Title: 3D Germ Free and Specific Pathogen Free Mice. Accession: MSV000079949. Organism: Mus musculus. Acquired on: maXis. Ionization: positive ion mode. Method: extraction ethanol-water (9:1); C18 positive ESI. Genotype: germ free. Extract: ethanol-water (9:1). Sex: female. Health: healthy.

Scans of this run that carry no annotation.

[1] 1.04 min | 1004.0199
943.990 100
944.984 18
873.908 16
181.232 13
778.716 12
948.589 12
778.666 11
758.595 10
944.741 10
187.003 9
293.170 9
485.487 9
301.136 9
823.081 9
578.613 8
514.793 8
946.008 8
872.193 8
949.599 8
802.571 7
895.905 7
936.937 7
540.711 6
618.081 6
946.447 6
660.010 6
722.950 6
973.682 6
716.598 6
945.298 5

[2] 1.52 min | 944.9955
944.995 100
556.968 58
545.900 44
155.032 39
650.611 38
769.629 36
413.261 36
646.612 34
859.617 31
658.923 30
652.677 29
734.589 27
440.867 26
512.756 26
937.217 26
746.550 25
630.847 20
935.690 18

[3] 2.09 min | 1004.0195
943.985 100
945.001 18
768.455 11
641.688 10
713.690 10
946.005 10
173.961 10
946.306 9
944.949 9
933.071 9
942.946 9
606.703 9
251.135 8
725.614 8
912.576 8
944.143 8
520.686 7
661.809 7
746.186 7
736.492 6
843.693 6
866.561 6
944.296 6
710.640 5
894.359 5
921.697 5

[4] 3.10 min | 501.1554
501.155 100
317.083 20
215.054 18
152.044 12
354.963 11
283.082 11
322.771 11
251.044 10
265.154 10
332.076 10
295.014 9
451.671 9
250.956 9
348.914 9
265.067 9
275.074 9
189.015 9
431.084 9
436.246 9
190.049 8
277.074 8
313.200 8
340.947 8
485.071 8
257.134 8
482.238 8
137.074 8
399.135 8
181.050 7
251.989 7
285.015 7
247.132 7
353.149 7
369.108 7
202.100 7
295.154 7

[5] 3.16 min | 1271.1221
350.117 100
352.119 36
351.121 35
160.046 25
174.055 23
192.044 12
419.194 11
701.087 11
373.105 10
921.908 10
923.000 10
252.122 9
351.190 9
106.070 9
382.253 9
530.196 8
876.291 8
333.087 8
1082.777 8
312.905 8
1195.503 8
376.037 7
1024.886 7
955.926 7
409.182 7
922.071 6
1049.526 6
502.153 6
350.941 6
922.013 6
501.160 6
847.723 6
334.086 6
192.099 5
979.877 5
394.317 5

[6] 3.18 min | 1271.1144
350.117 100
351.118 25
922.006 14
160.048 13
106.071 11
174.059 10
352.114 8
333.086 6
192.051 6
265.880 5
287.091 5
271.340 5
339.224 5
105.073 4
192.094 4
211.066 4
276.902 4
351.239 4
274.334 4
276.085 4
353.126 4
296.200 4
354.113 4
212.949 4
352.189 3
114.011 3
349.763 3
1267.400 3
251.126 3
341.168 3
349.289 3
291.077 3
365.097 3
752.798 3
348.153 3
883.165 3

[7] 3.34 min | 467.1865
467.184 100
135.120 22
219.140 17
102.991 16
239.130 14
185.027 13
327.013 12
197.084 12
236.032 12
373.132 11
302.947 10
195.100 10
283.205 10
326.269 10
368.142 10
247.094 10
341.230 10
210.920 9
288.029 9
414.855 9
211.004 9
269.128 9
263.154 9
366.980 9
190.099 9
255.936 8
269.979 8
316.127 8
297.049 7
435.055 7
114.095 7
211.062 7
248.835 7
272.989 7
143.111 7
426.297 7

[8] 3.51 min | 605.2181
605.220 100
454.955 19
603.190 18
123.046 17
551.665 16
573.123 16
363.079 16
401.012 15
305.030 14
371.878 14
385.189 14
435.275 14
521.699 14
184.077 14
250.112 14
253.130 14
382.113 14
291.091 13
325.824 13
373.174 13
392.062 13
187.025 13
327.085 13
225.064 12
204.083 12
142.031 12
169.051 12
96.097 11
205.084 11
306.086 11
419.113 11
341.183 11
423.114 11
435.064 11
524.909 11
575.161 11

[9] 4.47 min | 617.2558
617.255 100
323.074 10
148.940 9
115.051 9
349.237 9
182.051 8
344.163 8
361.135 8
523.189 8
335.179 8
556.185 8
247.132 8
307.057 7
335.083 7
440.887 7
301.061 7
325.096 7
506.984 7
457.983 7
615.222 7
615.692 7
333.054 7
342.060 7
323.139 7
607.257 7
272.087 6
209.120 6
274.140 6
587.146 6
383.202 6
543.108 6
250.112 6
287.123 6
611.624 6
363.178 6
613.351 6

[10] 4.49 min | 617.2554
617.254 100
371.069 9
175.137 8
615.243 8
375.031 8
217.146 7
413.093 7
484.484 7
485.215 7
276.105 7
290.050 7
301.099 7
360.025 7
183.094 7
277.183 7
355.124 7
437.228 6
99.050 6
267.041 6
357.074 6
367.033 6
139.043 6
156.103 6
213.163 6
483.898 6
504.070 6
225.112 6
209.114 6
265.141 6
444.120 6
488.140 6
403.093 6
143.071 6
151.080 5
201.132 5
217.756 5

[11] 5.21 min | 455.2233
455.219 100
267.118 29
211.096 23
341.234 21
157.108 18
257.041 18
141.092 17
453.235 17
287.928 16
109.103 16
121.102 16
279.156 16
144.002 15
245.140 15
295.195 15
318.053 15
453.274 15
327.157 15
340.390 15
383.182 15
136.970 14
388.904 14
244.952 14
263.087 14
320.852 13
392.968 13
107.092 13
142.961 13
149.015 13
181.058 13
189.127 13
216.026 13
226.142 13
347.127 13
193.084 12
281.929 12

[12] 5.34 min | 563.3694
563.370 100
159.085 18
312.989 16
135.122 13
88.928 13
204.077 13
314.778 13
180.190 12
403.194 12
520.650 12
189.086 12
262.062 12
371.077 12
198.020 11
243.157 11
261.107 11
131.088 11
360.859 11
431.257 11
520.405 11
263.232 11
167.090 11
259.107 11
274.897 11
447.006 11
321.073 10
423.266 10
508.126 10
180.908 10
257.070 10
147.081 10
402.147 10
505.723 10
514.784 10
195.100 10
275.161 10
